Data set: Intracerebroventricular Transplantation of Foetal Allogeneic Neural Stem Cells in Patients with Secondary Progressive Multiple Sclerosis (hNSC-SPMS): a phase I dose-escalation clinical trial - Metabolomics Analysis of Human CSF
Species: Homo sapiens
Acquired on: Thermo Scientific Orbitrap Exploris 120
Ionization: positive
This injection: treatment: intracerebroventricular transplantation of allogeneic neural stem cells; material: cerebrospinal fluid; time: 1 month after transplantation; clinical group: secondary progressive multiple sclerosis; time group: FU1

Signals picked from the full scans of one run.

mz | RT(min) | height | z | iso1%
427.267 | 2.01 | 1.6e6 | 1 | 28
387.274 | 2.01 | 9.6e5 | 1 | 20
145.985 | 2.01 | 2.3e6 | - | -
729.591 | 2.04 | 1.0e6 | - | -
689.560 | 2.04 | 8.3e5 | - | -
227.164 | 2.05 | 1.2e6 | - | -
295.227 | 2.06 | 1.4e6 | 1 | 18
758.570 | 2.07 | 2.1e7 | 1 | 48
760.585 | 2.07 | 9.3e6 | 1 | 44
783.573 | 2.07 | 7.5e6 | 1 | 73
806.570 | 2.07 | 6.4e6 | 1 | 50
786.601 | 2.07 | 5.9e6 | - | -
331.248 | 2.07 | 3.2e6 | 1 | 20
810.602 | 2.07 | 2.6e6 | 1 | 47
353.230 | 2.07 | 2.5e6 | 1 | 18
299.110 | 2.07 | 1.3e6 | - | -
313.237 | 2.07 | 8.5e5 | 1 | 20
206.513 | 2.07 | 1.1e6 | 2 | 18
427.267 | 2.07 | 9.4e5 | 1 | 26
405.285 | 2.07 | 8.7e5 | - | -
111.020 | 2.08 | 1.3e6 | - | -
228.196 | 2.11 | 1.6e6 | 1 | 12
787.605 | 2.11 | 2.7e6 | - | -
223.064 | 2.12 | 6.8e7 | 1 | 4
782.570 | 2.12 | 1.6e7 | - | -
780.552 | 2.12 | 9.1e6 | 1 | 46
224.063 | 2.12 | 9.1e6 | 1 | 7
182.985 | 2.12 | 7.4e6 | 1 | 6
804.552 | 2.12 | 5.8e6 | 1 | 47
808.585 | 2.12 | 3.7e6 | 1 | 53
141.959 | 2.12 | 2.9e6 | - | -
828.552 | 2.12 | 1.9e6 | 1 | 60
725.557 | 2.12 | 1.3e6 | 1 | 41
264.090 | 2.12 | 1.2e6 | 1 | 6
832.584 | 2.12 | 1.0e6 | 1 | 46
445.120 | 2.12 | 1.0e6 | 1 | 30
90.977 | 2.12 | 9.7e5 | - | -
834.601 | 2.12 | 8.9e5 | 1 | 56
159.969 | 2.12 | 8.2e5 | - | -
248.059 | 2.12 | 1.3e6 | - | -
